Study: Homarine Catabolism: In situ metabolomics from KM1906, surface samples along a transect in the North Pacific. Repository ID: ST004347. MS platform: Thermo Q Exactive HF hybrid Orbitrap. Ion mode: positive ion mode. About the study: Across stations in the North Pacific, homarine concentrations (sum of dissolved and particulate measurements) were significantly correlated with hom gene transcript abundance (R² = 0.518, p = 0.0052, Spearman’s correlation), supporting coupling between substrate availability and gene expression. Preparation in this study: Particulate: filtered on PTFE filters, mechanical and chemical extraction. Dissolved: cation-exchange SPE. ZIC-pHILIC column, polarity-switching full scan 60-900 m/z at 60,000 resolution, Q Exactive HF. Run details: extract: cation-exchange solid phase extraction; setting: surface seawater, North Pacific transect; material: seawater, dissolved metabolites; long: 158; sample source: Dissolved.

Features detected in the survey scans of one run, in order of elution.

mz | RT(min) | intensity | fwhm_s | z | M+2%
165.068 | 11.26 | 2.3e4 | 17 | - | -
174.113 | 11.26 | 1.4e4 | 14 | - | -
69.045 | 11.28 | 4.0e4 | 15 | - | -
210.998 | 11.28 | 3.6e4 | 18 | - | -
438.830 | 11.28 | 3.3e4 | 22 | - | -
130.050 | 11.28 | 3.0e4 | 11 | - | -
316.955 | 11.28 | 2.3e4 | 84 | - | -
272.143 | 11.28 | 2.0e4 | 32 | - | -
246.108 | 11.28 | 2.0e4 | 17 | - | -
135.067 | 11.28 | 1.8e4 | 22 | - | -
357.099 | 11.28 | 1.7e4 | 33 | - | -
122.060 | 11.28 | 1.5e4 | 18 | - | -
124.051 | 11.29 | 2.6e4 | 26 | - | -
375.887 | 11.29 | 2.6e4 | 22 | - | -
98.061 | 11.29 | 1.6e4 | 31 | - | -
141.984 | 11.29 | 1.6e4 | 10 | - | -
88.022 | 11.29 | 1.5e4 | 35 | - | -
139.027 | 11.31 | 6.2e4 | 53 | - | -
353.906 | 11.31 | 3.1e4 | 29 | - | -
161.009 | 11.31 | 2.8e4 | 52 | - | -
238.986 | 11.31 | 2.5e4 | 38 | - | -
357.880 | 11.31 | 2.5e4 | 39 | - | -
120.066 | 11.31 | 2.5e4 | 24 | - | -
556.843 | 11.31 | 2.4e4 | 44 | - | -
360.852 | 11.31 | 1.9e4 | 22 | - | -
188.948 | 11.31 | 1.6e4 | 5 | - | -
125.082 | 11.32 | 2.3e4 | 14 | - | -
334.090 | 11.32 | 2.3e4 | 74 | - | -
374.854 | 11.32 | 1.8e4 | 19 | - | -
217.004 | 11.32 | 1.5e4 | 20 | - | -
299.943 | 11.34 | 2.0e4 | 26 | - | -
140.143 | 11.34 | 1.6e4 | 22 | - | -
354.099 | 11.35 | 3.3e4 | 61 | - | -
86.097 | 11.35 | 2.3e4 | 22 | - | -
115.087 | 11.35 | 2.1e4 | 19 | - | -
133.061 | 11.35 | 1.8e4 | 72 | - | -
318.896 | 11.35 | 1.8e4 | 20 | - | -
198.950 | 11.35 | 1.5e4 | 31 | - | -
219.936 | 11.35 | 1.5e4 | 5 | - | -
369.135 | 11.37 | 2.0e4 | 35 | - | -
126.066 | 11.37 | 2.0e4 | 107 | - | -
136.076 | 11.37 | 1.8e4 | 13 | - | -
202.180 | 11.37 | 1.7e4 | 42 | - | -
206.103 | 11.38 | 4.2e4 | 24 | - | -
147.077 | 11.38 | 4.1e4 | 19 | - | -
130.050 | 11.38 | 3.1e4 | 13 | - | -
212.165 | 11.38 | 1.6e4 | 38 | - | -
261.121 | 11.40 | 4.5e4 | 127 | - | -
167.107 | 11.40 | 2.1e4 | 41 | - | -
436.343 | 11.40 | 1.8e4 | 35 | - | -
193.134 | 11.40 | 1.6e4 | 15 | - | -
175.054 | 11.42 | 1.6e4 | 7 | - | -
333.129 | 11.43 | 2.4e4 | 14 | - | -
204.087 | 11.43 | 2.0e4 | 18 | - | -
422.870 | 11.43 | 1.6e4 | 8 | - | -
131.163 | 11.43 | 1.6e4 | 13 | - | -
648.963 | 11.45 | 2.2e4 | 19 | - | -
496.979 | 11.45 | 2.1e4 | 17 | - | -
186.944 | 11.45 | 1.8e4 | 15 | - | -
151.097 | 11.45 | 1.6e4 | 37 | - | -
73.040 | 11.46 | 1.5e4 | 6 | - | -
60.058 | 11.48 | 3.9e4 | 7 | - | -
377.043 | 11.48 | 2.0e4 | 15 | - | -
155.043 | 11.48 | 1.9e4 | 30 | - | -
170.154 | 11.48 | 1.5e4 | 14 | - | -
189.087 | 11.49 | 1.8e4 | 12 | - | -
656.949 | 11.49 | 1.6e4 | 17 | - | -
106.053 | 11.49 | 1.5e4 | 11 | - | -
531.992 | 11.49 | 1.4e4 | 7 | - | -
103.051 | 11.51 | 5.6e4 | 16 | - | -
374.041 | 11.51 | 3.7e4 | 14 | - | -
705.104 | 11.51 | 3.6e4 | 11 | - | -
252.046 | 11.51 | 2.0e4 | 25 | - | -
564.985 | 11.51 | 1.9e4 | 17 | - | -
249.185 | 11.51 | 1.7e4 | 7 | - | -
168.029 | 11.51 | 1.5e4 | 8 | - | -
412.994 | 11.51 | 1.5e4 | 14 | - | -
432.030 | 11.52 | 7.6e4 | 15 | 1 | -
430.996 | 11.52 | 4.5e4 | 16 | - | -
415.018 | 11.52 | 2.8e4 | 9 | - | -
749.068 | 11.52 | 2.5e4 | 13 | - | -
634.966 | 11.52 | 2.5e4 | 14 | - | -
86.035 | 11.52 | 2.2e4 | 22 | - | -
124.041 | 11.52 | 2.2e4 | 11 | - | -
366.109 | 11.52 | 1.9e4 | 69 | - | -
227.275 | 11.52 | 1.9e4 | 26 | - | -
578.971 | 11.52 | 1.6e4 | 12 | - | -
419.001 | 11.54 | 8.3e4 | 18 | - | -
564.144 | 11.54 | 2.1e4 | 11 | - | -
246.099 | 11.54 | 1.9e4 | 45 | - | -
172.097 | 11.54 | 1.8e4 | 29 | - | -
509.011 | 11.55 | 5.2e4 | 16 | 1 | -
530.993 | 11.55 | 4.3e4 | 17 | - | -
727.086 | 11.55 | 3.2e4 | 13 | - | -
416.051 | 11.55 | 2.8e4 | 18 | - | -
765.071 | 11.55 | 2.6e4 | 8 | - | -
570.985 | 11.55 | 2.1e4 | 19 | - | -
416.373 | 11.55 | 1.8e4 | 9 | - | -
106.066 | 11.55 | 1.5e4 | 8 | - | -
117.066 | 11.57 | 6.9e4 | 19 | - | -
476.000 | 11.57 | 2.5e4 | 16 | - | -
556.989 | 11.57 | 2.4e4 | 17 | - | -
176.139 | 11.57 | 2.3e4 | 41 | - | -
391.012 | 11.57 | 2.1e4 | 13 | - | -
309.108 | 11.57 | 1.7e4 | 15 | - | -
155.107 | 11.57 | 1.6e4 | 34 | - | -
72.045 | 11.59 | 1.5e4 | 38 | - | -
161.129 | 11.60 | 2.1e4 | 92 | - | -
329.280 | 11.60 | 1.8e4 | 13 | - | -
381.298 | 11.62 | 1.7e4 | 15 | - | -
143.107 | 11.62 | 1.6e4 | 10 | - | -
181.122 | 11.62 | 1.6e4 | 64 | - | -
198.128 | 11.65 | 1.6e4 | 16 | - | -
227.277 | 11.66 | 1.9e4 | 33 | - | -
101.060 | 11.66 | 1.6e4 | 42 | - | -
360.150 | 11.68 | 2.1e4 | 126 | - | -
314.147 | 11.68 | 1.9e4 | 61 | - | -
252.046 | 11.69 | 1.5e4 | 17 | - | -
60.058 | 11.71 | 3.9e4 | 5 | - | -
380.859 | 11.71 | 2.0e4 | 76 | - | -
80.948 | 11.73 | 1.7e4 | 51 | - | -
170.154 | 11.73 | 1.4e4 | 16 | - | -
456.883 | 11.74 | 2.1e4 | 11 | - | -
390.965 | 11.74 | 1.8e4 | 51 | - | -
87.045 | 11.74 | 1.7e4 | 11 | - | -
183.040 | 11.76 | 1.9e4 | 12 | - | -
66.035 | 11.76 | 1.8e4 | 21 | - | -
230.916 | 11.76 | 1.5e4 | 25 | - | -
60.058 | 11.77 | 4.1e4 | 9 | - | -
173.081 | 11.77 | 1.5e4 | 27 | - | -
153.091 | 11.77 | 1.5e4 | 42 | - | -
369.135 | 11.77 | 1.4e4 | 10 | - | -
150.014 | 11.79 | 3.9e4 | 15 | - | -
186.062 | 11.79 | 1.6e4 | 14 | - | -
165.068 | 11.80 | 1.7e4 | 23 | - | -
166.065 | 11.83 | 2.4e4 | 37 | - | -
219.936 | 11.83 | 1.7e4 | 13 | - | -
120.003 | 11.85 | 2.0e4 | 14 | - | -
140.143 | 11.85 | 1.5e4 | 9 | - | -
169.122 | 11.85 | 1.5e4 | 45 | - | -
288.290 | 11.85 | 1.5e4 | 38 | - | -
131.163 | 11.85 | 1.5e4 | 7 | - | -
130.061 | 11.85 | 1.4e4 | 17 | - | -
124.043 | 11.88 | 1.8e4 | 23 | - | -
476.891 | 11.88 | 1.6e4 | 30 | - | -
102.067 | 11.88 | 1.5e4 | 30 | - | -
105.043 | 11.90 | 5.7e4 | 174 | - | -
84.045 | 11.90 | 1.7e4 | 51 | - | -
124.042 | 11.94 | 2.3e4 | 45 | - | -
201.033 | 11.94 | 2.0e4 | 21 | - | -
294.877 | 11.94 | 1.4e4 | 43 | - | -
314.886 | 11.96 | 1.9e4 | 35 | - | -
183.975 | 11.96 | 1.6e4 | 24 | - | -
113.060 | 11.96 | 1.5e4 | 18 | - | -
479.864 | 11.99 | 2.2e4 | 46 | - | -
392.960 | 11.99 | 2.1e4 | 26 | - | -
192.024 | 11.99 | 1.7e4 | 17 | - | -
480.862 | 11.99 | 1.7e4 | 36 | - | -
129.957 | 11.99 | 1.7e4 | 32 | - | -
179.064 | 11.99 | 1.6e4 | 57 | - | -
304.248 | 11.99 | 1.5e4 | 41 | - | -
240.918 | 12.01 | 6.3e4 | 81 | - | -
402.884 | 12.01 | 2.5e4 | 51 | - | -
130.050 | 12.01 | 2.3e4 | 15 | - | -
298.909 | 12.01 | 1.8e4 | 47 | - | -
390.964 | 12.01 | 1.8e4 | 47 | - | -
473.898 | 12.01 | 1.7e4 | 51 | - | -
198.950 | 12.01 | 1.7e4 | 51 | - | -
97.065 | 12.01 | 1.6e4 | 78 | - | -
399.891 | 12.02 | 4.5e4 | 46 | - | -
358.877 | 12.02 | 2.2e4 | 51 | - | -
360.852 | 12.02 | 1.8e4 | 24 | - | -
374.854 | 12.02 | 1.6e4 | 40 | - | -
274.996 | 12.02 | 1.5e4 | 16 | - | -
274.894 | 12.04 | 3.1e4 | 49 | - | -
304.900 | 12.04 | 2.1e4 | 124 | - | -
252.046 | 12.04 | 1.9e4 | 86 | - | -
457.880 | 12.04 | 1.7e4 | 29 | - | -
106.053 | 12.07 | 1.5e4 | 34 | - | -
381.298 | 12.07 | 1.5e4 | 18 | - | -
275.928 | 12.09 | 4.9e4 | 83 | - | -
285.119 | 12.09 | 2.1e4 | 10 | - | -
176.103 | 12.10 | 4.3e4 | 16 | - | -
357.099 | 12.10 | 1.9e4 | 16 | - | -
322.867 | 12.10 | 1.8e4 | 78 | - | -
72.045 | 12.10 | 1.5e4 | 23 | - | -
144.928 | 12.12 | 8.2e4 | 53 | - | -
401.887 | 12.12 | 4.2e4 | 86 | - | -
315.921 | 12.12 | 4.0e4 | 79 | - | -
422.870 | 12.12 | 3.1e4 | 35 | - | -
258.916 | 12.12 | 1.7e4 | 34 | - | -
300.977 | 12.13 | 2.8e4 | 82 | - | -
296.918 | 12.13 | 1.6e4 | 38 | - | -
230.175 | 12.13 | 1.4e4 | 19 | - | -
198.085 | 12.15 | 2.6e4 | 17 | - | -
159.077 | 12.15 | 2.5e4 | 15 | - | -
96.045 | 12.16 | 6.8e4 | 23 | - | -
120.056 | 12.16 | 4.9e4 | 11 | - | -
123.056 | 12.16 | 4.5e4 | 13 | - | -
107.061 | 12.16 | 3.2e4 | 8 | - | -
